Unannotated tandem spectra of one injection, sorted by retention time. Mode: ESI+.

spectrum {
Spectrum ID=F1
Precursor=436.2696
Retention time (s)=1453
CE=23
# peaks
94.0178 <46>
99.1037 <51>
125.9723 <57>
171.8136 <63>
184.1297 <55>
202.0890 <100>
260.0307 <52>
354.3065 <50>
}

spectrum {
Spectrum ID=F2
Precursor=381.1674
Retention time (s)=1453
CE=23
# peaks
104.0354 <5>
136.0429 <6>
202.0890 <10>
208.8387 <5>
228.9701 <7>
381.1666 <100>
}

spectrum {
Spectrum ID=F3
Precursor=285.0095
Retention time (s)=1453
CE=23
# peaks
83.8700 <99>
95.1013 <100>
}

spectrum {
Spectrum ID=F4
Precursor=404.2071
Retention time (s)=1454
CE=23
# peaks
71.0745 <84>
120.1110 <75>
159.9640 <78>
228.9721 <100>
}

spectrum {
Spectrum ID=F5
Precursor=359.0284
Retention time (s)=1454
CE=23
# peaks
104.8498 <47>
116.1064 <56>
166.1682 <52>
202.0656 <100>
228.9691 <64>
}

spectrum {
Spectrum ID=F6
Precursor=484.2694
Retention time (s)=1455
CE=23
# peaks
52.0832 <33>
114.0789 <32>
228.9680 <65>
240.2915 <27>
484.2754 <100>
}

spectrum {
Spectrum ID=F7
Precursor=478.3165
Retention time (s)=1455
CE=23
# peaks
73.9721 <81>
218.9402 <88>
228.9630 <100>
427.8144 <80>
454.3248 <88>
467.0705 <88>
}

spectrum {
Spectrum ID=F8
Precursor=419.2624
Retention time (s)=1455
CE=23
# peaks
50.0513 <55>
50.9148 <58>
55.0030 <59>
71.0202 <62>
86.0464 <59>
228.9700 <100>
231.0479 <82>
350.9710 <60>
384.3858 <56>
385.7406 <64>
}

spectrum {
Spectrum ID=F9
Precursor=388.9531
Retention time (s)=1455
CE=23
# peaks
97.0301 <77>
172.9544 <83>
211.2004 <100>
278.3110 <79>
318.1841 <86>
325.3638 <82>
}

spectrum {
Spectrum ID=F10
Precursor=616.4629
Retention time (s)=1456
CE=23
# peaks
84.1204 <48>
170.9556 <53>
181.0077 <50>
202.0658 <100>
226.2695 <57>
277.7926 <56>
465.9626 <52>
536.8320 <64>
}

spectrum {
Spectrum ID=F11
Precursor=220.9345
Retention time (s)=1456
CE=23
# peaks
90.9765 <100>
112.0289 <18>
}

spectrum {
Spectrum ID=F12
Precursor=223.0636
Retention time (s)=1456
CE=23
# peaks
55.0142 <21>
100.0670 <19>
122.9196 <23>
223.0637 <100>
}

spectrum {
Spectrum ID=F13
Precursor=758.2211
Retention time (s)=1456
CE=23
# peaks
149.0450 <12>
167.0550 <7>
221.0847 <15>
225.0432 <12>
228.9640 <12>
239.0954 <12>
281.0507 <36>
299.0614 <100>
355.0705 <38>
359.0287 <28>
415.0365 <37>
429.0886 <63>
503.1073 <51>
758.2209 <7>
}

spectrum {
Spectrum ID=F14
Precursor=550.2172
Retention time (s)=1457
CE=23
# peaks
65.8825 <50>
80.8909 <48>
90.8778 <47>
130.1526 <47>
218.8516 <44>
228.9581 <100>
228.9726 <81>
}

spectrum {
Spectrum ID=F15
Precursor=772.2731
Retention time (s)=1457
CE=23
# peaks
107.9668 <100>
127.8364 <68>
172.9056 <76>
228.9697 <66>
376.8224 <75>
388.3992 <66>
411.4175 <65>
}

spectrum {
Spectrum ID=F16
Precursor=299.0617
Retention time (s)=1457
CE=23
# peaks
96.0711 <60>
100.0511 <77>
124.9830 <56>
188.9954 <50>
202.0657 <100>
225.1272 <85>
225.2262 <60>
228.9629 <87>
261.0208 <59>
}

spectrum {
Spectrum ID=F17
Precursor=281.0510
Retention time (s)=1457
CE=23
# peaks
88.9784 <65>
202.0890 <88>
222.2031 <50>
228.9581 <60>
228.9705 <88>
253.2794 <55>
281.0515 <100>
}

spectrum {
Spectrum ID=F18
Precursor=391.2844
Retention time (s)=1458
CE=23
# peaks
53.0631 <13>
205.2069 <13>
228.9653 <100>
328.9493 <14>
340.6868 <12>
378.1652 <12>
}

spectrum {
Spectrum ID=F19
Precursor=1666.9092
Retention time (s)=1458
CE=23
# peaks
157.4733 <61>
177.6631 <66>
191.3731 <70>
202.0888 <100>
536.8314 <63>
612.0392 <73>
617.2018 <69>
}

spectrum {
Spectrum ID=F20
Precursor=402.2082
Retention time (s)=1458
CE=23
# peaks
53.9428 <18>
69.9983 <16>
119.0000 <19>
138.0068 <18>
171.1073 <17>
228.9611 <100>
}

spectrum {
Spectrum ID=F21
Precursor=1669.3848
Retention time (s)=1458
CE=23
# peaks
155.7957 <83>
168.4762 <61>
171.0804 <62>
202.0376 <67>
228.9614 <100>
238.7114 <68>
487.8837 <71>
587.6550 <74>
605.4990 <71>
703.0668 <69>
947.5271 <73>
1471.1705 <89>
}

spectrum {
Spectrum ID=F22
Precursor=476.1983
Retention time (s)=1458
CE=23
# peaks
61.9947 <96>
201.8489 <100>
358.9830 <92>
420.3072 <80>
}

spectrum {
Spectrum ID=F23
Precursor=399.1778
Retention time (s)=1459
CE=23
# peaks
53.9099 <2>
57.0504 <2>
64.0845 <2>
67.0646 <2>
115.0775 <2>
120.9581 <2>
399.1776 <100>
}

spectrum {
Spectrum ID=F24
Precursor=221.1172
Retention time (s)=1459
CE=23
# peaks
61.0062 <5>
90.9767 <27>
106.8481 <5>
111.9002 <5>
170.7958 <5>
221.1173 <100>
}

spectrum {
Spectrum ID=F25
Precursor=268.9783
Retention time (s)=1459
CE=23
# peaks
84.9431 <56>
99.9728 <66>
137.1196 <57>
137.9032 <53>
202.0890 <100>
}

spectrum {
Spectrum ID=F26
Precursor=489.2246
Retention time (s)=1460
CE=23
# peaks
56.9179 <5>
67.0339 <5>
81.9688 <5>
228.9707 <7>
386.8187 <5>
418.9942 <6>
489.2245 <100>
}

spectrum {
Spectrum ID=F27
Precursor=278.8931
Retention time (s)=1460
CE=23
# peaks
50.6181 <86>
57.6636 <95>
68.1436 <97>
69.8305 <79>
76.2386 <76>
106.4807 <76>
115.0916 <81>
118.4421 <98>
139.8875 <97>
148.8059 <90>
154.5228 <100>
192.4456 <92>
201.3222 <82>
222.6974 <90>
}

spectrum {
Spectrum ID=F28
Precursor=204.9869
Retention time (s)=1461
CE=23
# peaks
88.9782 <30>
136.0136 <12>
204.9868 <100>
}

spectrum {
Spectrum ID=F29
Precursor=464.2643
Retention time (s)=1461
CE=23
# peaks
56.9824 <99>
69.7489 <87>
74.4545 <94>
75.1267 <89>
79.1753 <100>
96.0797 <93>
112.6493 <97>
141.4205 <93>
292.3923 <94>
297.4587 <99>
}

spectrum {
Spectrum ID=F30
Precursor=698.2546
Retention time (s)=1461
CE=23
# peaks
172.9208 <57>
228.9665 <100>
264.9172 <59>
373.3016 <59>
405.0553 <56>
443.0579 <59>
682.9897 <64>
}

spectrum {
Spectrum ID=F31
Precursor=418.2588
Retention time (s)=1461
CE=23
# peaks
60.9939 <45>
76.0566 <45>
78.0561 <42>
78.0655 <43>
107.1179 <46>
142.1311 <42>
228.9666 <100>
249.7996 <45>
}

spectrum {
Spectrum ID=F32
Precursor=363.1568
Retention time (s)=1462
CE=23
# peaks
56.9720 <16>
153.8886 <19>
162.0541 <16>
202.0780 <84>
214.1168 <20>
228.9680 <25>
233.0546 <22>
363.1564 <100>
}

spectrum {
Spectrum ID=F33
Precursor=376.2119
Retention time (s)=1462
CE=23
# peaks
157.0639 <15>
182.9396 <18>
192.8657 <17>
202.0777 <100>
228.9595 <37>
228.9741 <32>
248.1758 <18>
}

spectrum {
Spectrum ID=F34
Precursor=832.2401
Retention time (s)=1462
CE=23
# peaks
202.0781 <33>
221.0850 <15>
228.9622 <15>
239.0947 <10>
281.0508 <22>
291.2700 <10>
299.0630 <25>
355.0698 <100>
359.0282 <17>
408.1881 <9>
415.0377 <11>
503.1061 <8>
}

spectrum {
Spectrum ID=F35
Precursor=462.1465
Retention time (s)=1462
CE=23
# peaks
55.2185 <17>
55.6564 <18>
56.7439 <16>
66.3236 <20>
170.1700 <18>
202.0776 <100>
212.4324 <17>
228.9641 <32>
280.5168 <17>
}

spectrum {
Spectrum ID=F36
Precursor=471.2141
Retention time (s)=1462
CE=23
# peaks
58.0533 <16>
63.9138 <18>
202.0778 <100>
228.9681 <20>
288.2325 <15>
395.6776 <16>
471.2162 <87>
}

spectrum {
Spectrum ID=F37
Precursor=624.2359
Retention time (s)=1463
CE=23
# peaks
65.9697 <17>
202.0779 <100>
228.9615 <26>
501.5256 <19>
}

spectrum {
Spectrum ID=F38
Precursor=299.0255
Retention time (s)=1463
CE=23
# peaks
74.0881 <13>
81.0799 <14>
202.0777 <100>
225.1294 <18>
228.9614 <28>
}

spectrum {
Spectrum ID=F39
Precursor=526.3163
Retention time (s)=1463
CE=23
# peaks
119.9241 <17>
160.0736 <17>
202.0782 <100>
228.9627 <40>
296.2484 <19>
459.8641 <18>
}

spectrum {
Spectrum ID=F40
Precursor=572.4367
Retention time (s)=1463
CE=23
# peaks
122.0499 <31>
173.9754 <28>
202.0783 <100>
269.0620 <29>
305.6960 <37>
516.0146 <33>
}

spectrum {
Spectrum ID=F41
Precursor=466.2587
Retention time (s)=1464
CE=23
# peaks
104.8783 <21>
202.0779 <100>
413.3547 <21>
441.8633 <20>
}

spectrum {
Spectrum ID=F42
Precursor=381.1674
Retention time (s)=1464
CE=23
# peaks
202.0778 <31>
270.7552 <6>
292.3568 <5>
318.1510 <6>
335.0448 <6>
381.1672 <100>
}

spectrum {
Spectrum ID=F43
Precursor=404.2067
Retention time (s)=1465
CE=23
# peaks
52.1587 <85>
52.4808 <86>
53.6830 <83>
55.1661 <80>
55.5567 <95>
64.3598 <85>
67.5858 <91>
88.9784 <100>
96.2718 <83>
146.3962 <91>
146.4039 <84>
204.0137 <82>
248.4396 <89>
292.7320 <89>
}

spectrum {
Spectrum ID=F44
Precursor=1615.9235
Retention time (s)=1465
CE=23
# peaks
151.8811 <53>
157.6121 <56>
202.0889 <100>
209.1697 <58>
255.5183 <53>
291.7995 <56>
295.9512 <57>
475.9166 <56>
528.8502 <59>
}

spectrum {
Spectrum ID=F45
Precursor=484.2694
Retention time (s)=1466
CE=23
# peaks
64.0788 <26>
75.9868 <29>
113.0106 <29>
114.8830 <24>
143.9438 <23>
215.1095 <26>
279.8670 <22>
317.6844 <23>
323.2620 <27>
455.6829 <24>
484.2762 <100>
}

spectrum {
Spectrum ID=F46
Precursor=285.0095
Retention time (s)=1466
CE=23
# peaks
99.1326 <86>
148.8999 <100>
190.8609 <95>
}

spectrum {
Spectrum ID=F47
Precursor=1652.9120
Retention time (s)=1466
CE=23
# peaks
183.4683 <73>
189.0107 <76>
189.1628 <77>
190.3327 <69>
234.1264 <70>
264.2268 <73>
323.3791 <73>
349.1010 <93>
790.0394 <87>
1033.4597 <100>
}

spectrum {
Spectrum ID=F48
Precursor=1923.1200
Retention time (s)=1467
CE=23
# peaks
443.0588 <74>
792.3124 <79>
1300.2469 <77>
1411.6646 <73>
1591.4708 <77>
1698.3555 <100>
1870.9021 <75>
1895.5265 <73>
}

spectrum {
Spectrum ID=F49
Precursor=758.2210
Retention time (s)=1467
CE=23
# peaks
149.0453 <13>
202.0890 <10>
221.0849 <14>
225.0434 <8>
228.9686 <16>
239.0956 <10>
281.0508 <36>
299.0617 <100>
341.0191 <11>
355.0698 <42>
359.0286 <35>
415.0369 <42>
429.0883 <58>
503.1071 <52>
}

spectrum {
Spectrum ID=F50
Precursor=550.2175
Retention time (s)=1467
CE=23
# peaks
95.0379 <90>
153.0965 <94>
285.2476 <89>
315.3445 <99>
344.7121 <84>
371.6615 <100>
378.7445 <85>
405.8083 <94>
476.8243 <98>
}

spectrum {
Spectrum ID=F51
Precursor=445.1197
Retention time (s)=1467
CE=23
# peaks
75.9548 <64>
98.0208 <65>
228.9688 <100>
359.0291 <90>
}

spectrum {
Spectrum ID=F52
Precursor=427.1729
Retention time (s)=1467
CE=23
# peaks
65.0620 <17>
94.0753 <23>
132.9749 <20>
164.8680 <17>
173.0492 <17>
427.1726 <100>
}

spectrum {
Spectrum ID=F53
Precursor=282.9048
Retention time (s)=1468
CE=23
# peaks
60.0844 <86>
76.0464 <96>
81.9056 <80>
114.1067 <100>
177.9851 <98>
253.9982 <90>
}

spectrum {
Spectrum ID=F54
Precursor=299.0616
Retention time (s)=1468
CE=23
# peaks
94.9963 <55>
152.1922 <56>
158.0417 <56>
202.0658 <85>
202.2185 <55>
225.1267 <79>
228.9639 <100>
245.8579 <59>
258.7181 <59>
263.1442 <55>
270.1031 <58>
281.7714 <59>
}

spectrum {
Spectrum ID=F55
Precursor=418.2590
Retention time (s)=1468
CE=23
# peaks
59.9460 <52>
117.9096 <63>
147.9680 <56>
228.9666 <100>
232.0519 <52>
280.8183 <60>
286.1718 <57>
371.2551 <59>
}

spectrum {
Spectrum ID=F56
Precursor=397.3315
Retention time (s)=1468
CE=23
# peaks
88.9784 <91>
148.8854 <67>
219.2230 <65>
228.9700 <73>
397.3302 <100>
}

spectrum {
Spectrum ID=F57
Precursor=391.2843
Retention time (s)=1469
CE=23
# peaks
69.0057 <64>
151.1802 <52>
169.8643 <54>
228.9686 <100>
316.8029 <61>
}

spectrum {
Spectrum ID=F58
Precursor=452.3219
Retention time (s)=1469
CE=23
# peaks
62.9410 <12>
78.9366 <14>
91.0582 <15>
157.1521 <12>
191.9542 <16>
202.0658 <20>
228.9654 <100>
244.2392 <14>
285.1406 <14>
}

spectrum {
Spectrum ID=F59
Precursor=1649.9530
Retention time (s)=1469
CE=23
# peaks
157.8641 <16>
228.9654 <100>
297.5934 <16>
531.7799 <18>
539.9440 <14>
582.5610 <16>
842.4608 <16>
1365.4589 <21>
1496.5685 <17>
}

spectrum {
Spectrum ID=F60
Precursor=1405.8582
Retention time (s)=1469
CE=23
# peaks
147.8938 <13>
228.9655 <100>
413.8092 <15>
546.9340 <13>
748.7274 <16>
1083.7986 <16>
1251.1884 <16>
}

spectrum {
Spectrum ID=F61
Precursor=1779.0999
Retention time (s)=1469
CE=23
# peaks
152.9122 <72>
221.6510 <75>
292.8069 <72>
294.0265 <69>
313.2875 <74>
448.1736 <74>
450.8586 <78>
630.6953 <100>
695.6765 <91>
1043.1571 <82>
1084.0226 <81>
}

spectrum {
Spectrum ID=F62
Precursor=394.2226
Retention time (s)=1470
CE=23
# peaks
59.0075 <49>
68.0735 <52>
79.9448 <58>
84.0379 <62>
165.0102 <58>
199.9994 <52>
202.0890 <100>
206.9295 <52>
228.9675 <94>
}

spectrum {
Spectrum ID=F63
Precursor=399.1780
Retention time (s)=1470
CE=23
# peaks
83.0077 <2>
86.0807 <2>
91.1230 <2>
146.1144 <2>
267.1790 <3>
272.2674 <2>
349.2202 <2>
399.1775 <100>
}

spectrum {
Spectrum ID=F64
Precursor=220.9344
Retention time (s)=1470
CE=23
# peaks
68.0003 <21>
85.9914 <20>
87.0001 <19>
90.9766 <100>
193.1224 <26>
208.1721 <18>
}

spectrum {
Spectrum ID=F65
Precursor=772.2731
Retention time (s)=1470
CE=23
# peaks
80.9479 <100>
88.9783 <86>
89.9406 <45>
192.0612 <45>
228.9580 <53>
228.9710 <55>
308.8415 <44>
331.1360 <45>
339.1295 <48>
}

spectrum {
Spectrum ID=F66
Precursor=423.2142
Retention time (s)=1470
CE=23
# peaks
59.0317 <8>
74.0460 <8>
103.0756 <8>
110.0999 <7>
111.8653 <7>
189.8674 <8>
228.9658 <17>
392.9074 <8>
423.2140 <100>
}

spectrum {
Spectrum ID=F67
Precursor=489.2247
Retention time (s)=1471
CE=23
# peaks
99.0043 <5>
300.1316 <6>
375.9717 <5>
489.2249 <100>
}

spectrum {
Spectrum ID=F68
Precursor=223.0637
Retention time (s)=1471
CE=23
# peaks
69.8926 <15>
173.0431 <15>
175.8747 <14>
188.8029 <16>
202.0656 <22>
223.0634 <100>
}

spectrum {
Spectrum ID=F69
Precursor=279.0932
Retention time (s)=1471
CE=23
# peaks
54.0338 <6>
62.0097 <6>
138.8533 <6>
202.0657 <10>
279.0930 <100>
}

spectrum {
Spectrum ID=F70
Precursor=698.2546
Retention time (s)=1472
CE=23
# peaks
100.0276 <85>
507.0284 <99>
617.2698 <93>
648.2896 <100>
}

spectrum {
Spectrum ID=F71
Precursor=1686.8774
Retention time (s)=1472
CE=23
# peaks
150.1976 <74>
179.3876 <97>
180.3396 <84>
210.9475 <94>
721.8176 <99>
1336.3673 <100>
}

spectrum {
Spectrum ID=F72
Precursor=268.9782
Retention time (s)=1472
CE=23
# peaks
84.0790 <92>
89.1238 <97>
197.9441 <93>
209.8151 <100>
224.0358 <88>
}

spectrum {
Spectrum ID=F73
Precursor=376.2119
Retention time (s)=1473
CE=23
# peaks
72.9230 <29>
95.9579 <27>
96.1309 <30>
125.1086 <30>
228.9630 <100>
348.6563 <35>
}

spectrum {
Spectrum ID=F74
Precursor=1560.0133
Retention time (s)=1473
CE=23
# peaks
210.6113 <71>
315.2506 <72>
395.7902 <78>
674.6826 <100>
1033.9351 <90>
1109.9653 <85>
1154.9478 <71>
1163.3048 <89>
1336.0664 <76>
1536.8241 <94>
}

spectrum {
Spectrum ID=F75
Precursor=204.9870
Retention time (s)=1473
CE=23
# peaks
88.9783 <21>
132.1699 <13>
202.0658 <24>
204.9870 <100>
}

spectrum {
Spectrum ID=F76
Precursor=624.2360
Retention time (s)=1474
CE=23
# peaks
105.0307 <57>
202.0891 <91>
228.9653 <100>
535.5709 <50>
582.0732 <49>
}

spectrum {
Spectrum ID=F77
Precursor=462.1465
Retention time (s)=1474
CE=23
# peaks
89.0674 <73>
228.9701 <100>
241.9801 <69>
312.8709 <75>
}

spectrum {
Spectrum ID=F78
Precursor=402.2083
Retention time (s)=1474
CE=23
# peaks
202.0889 <100>
222.0324 <47>
228.9632 <65>
228.9761 <46>
352.9453 <49>
385.9517 <47>
}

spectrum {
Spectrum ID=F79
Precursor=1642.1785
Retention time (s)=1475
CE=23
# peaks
175.5752 <100>
273.5639 <79>
326.4638 <95>
564.4685 <89>
850.6119 <83>
1250.4630 <92>
1473.5984 <96>
}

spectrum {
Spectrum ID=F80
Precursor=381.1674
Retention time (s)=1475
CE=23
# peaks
110.8761 <6>
202.0890 <12>
228.9609 <7>
381.1667 <100>
}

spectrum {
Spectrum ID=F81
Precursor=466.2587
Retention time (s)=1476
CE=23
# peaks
109.8874 <49>
187.7938 <54>
228.9604 <79>
228.9727 <100>
391.6826 <58>
}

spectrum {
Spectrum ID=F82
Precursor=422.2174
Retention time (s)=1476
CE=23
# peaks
62.0011 <55>
134.1517 <67>
202.0658 <100>
228.9668 <82>
}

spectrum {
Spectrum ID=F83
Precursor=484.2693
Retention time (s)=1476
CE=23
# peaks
90.9339 <28>
146.0992 <28>
157.8977 <30>
202.0656 <54>
215.9644 <34>
228.9666 <64>
305.3076 <29>
328.3340 <32>
369.7718 <28>
439.4470 <26>
442.5422 <27>
469.2827 <27>
484.2748 <100>
}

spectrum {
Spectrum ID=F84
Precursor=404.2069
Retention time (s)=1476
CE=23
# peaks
51.6495 <59>
55.6518 <70>
69.4401 <60>
75.2047 <79>
97.8615 <63>
173.2649 <71>
186.4149 <65>
228.9668 <100>
355.2332 <76>
}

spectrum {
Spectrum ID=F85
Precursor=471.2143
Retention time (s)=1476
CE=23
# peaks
61.9281 <18>
152.1393 <18>
202.0890 <31>
364.0388 <14>
460.0945 <15>
471.2135 <100>
}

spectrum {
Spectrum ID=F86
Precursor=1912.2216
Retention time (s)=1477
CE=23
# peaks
166.6244 <15>
216.6478 <17>
228.9702 <100>
353.8940 <19>
420.7358 <17>
447.5659 <18>
487.3875 <17>
492.9434 <17>
1176.0332 <20>
1351.5062 <20>
}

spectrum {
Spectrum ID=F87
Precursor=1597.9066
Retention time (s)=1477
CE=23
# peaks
184.0469 <68>
209.5561 <77>
228.9628 <100>
258.6416 <77>
301.9019 <68>
492.2792 <76>
593.3307 <77>
716.8563 <76>
788.3464 <88>
807.2830 <80>
1366.8771 <79>
}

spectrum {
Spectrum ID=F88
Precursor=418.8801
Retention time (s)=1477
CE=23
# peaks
50.9064 <17>
68.0334 <17>
104.9408 <16>
202.0775 <100>
}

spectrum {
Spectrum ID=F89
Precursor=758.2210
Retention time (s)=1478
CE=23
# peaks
149.0451 <15>
167.0558 <11>
202.0778 <30>
221.0854 <21>
228.9715 <9>
239.0952 <21>
281.0517 <32>
295.1031 <12>
299.0616 <100>
355.0700 <46>
359.0293 <38>
415.0368 <47>
429.0880 <67>
503.1070 <58>
}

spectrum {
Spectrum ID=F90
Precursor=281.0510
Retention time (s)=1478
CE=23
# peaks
87.9644 <18>
111.8718 <18>
134.9723 <21>
178.7991 <19>
182.0235 <18>
202.0777 <100>
202.1194 <18>
203.0812 <21>
228.9608 <20>
238.0591 <19>
281.0503 <55>
}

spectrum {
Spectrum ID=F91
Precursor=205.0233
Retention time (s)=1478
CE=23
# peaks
88.9784 <13>
176.8947 <10>
180.0627 <10>
202.0782 <64>
203.0806 <13>
205.0232 <100>
}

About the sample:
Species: Homo sapiens
Instrument: Thermo Orbitrap Exploris 240
Preparation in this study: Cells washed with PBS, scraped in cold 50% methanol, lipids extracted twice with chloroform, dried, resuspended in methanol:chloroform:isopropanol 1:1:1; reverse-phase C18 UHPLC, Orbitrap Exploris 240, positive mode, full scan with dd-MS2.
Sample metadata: time: 24 hours post infection; treatment: HCMV infection (TB40/E-GFP); strain: HFF-hTERT fibroblasts; material: cultured fibroblast cells; chromatography: Reversed phase; Phenomenex Kinetex C18 (100 x 2.1mm,2.6um)
Dataset: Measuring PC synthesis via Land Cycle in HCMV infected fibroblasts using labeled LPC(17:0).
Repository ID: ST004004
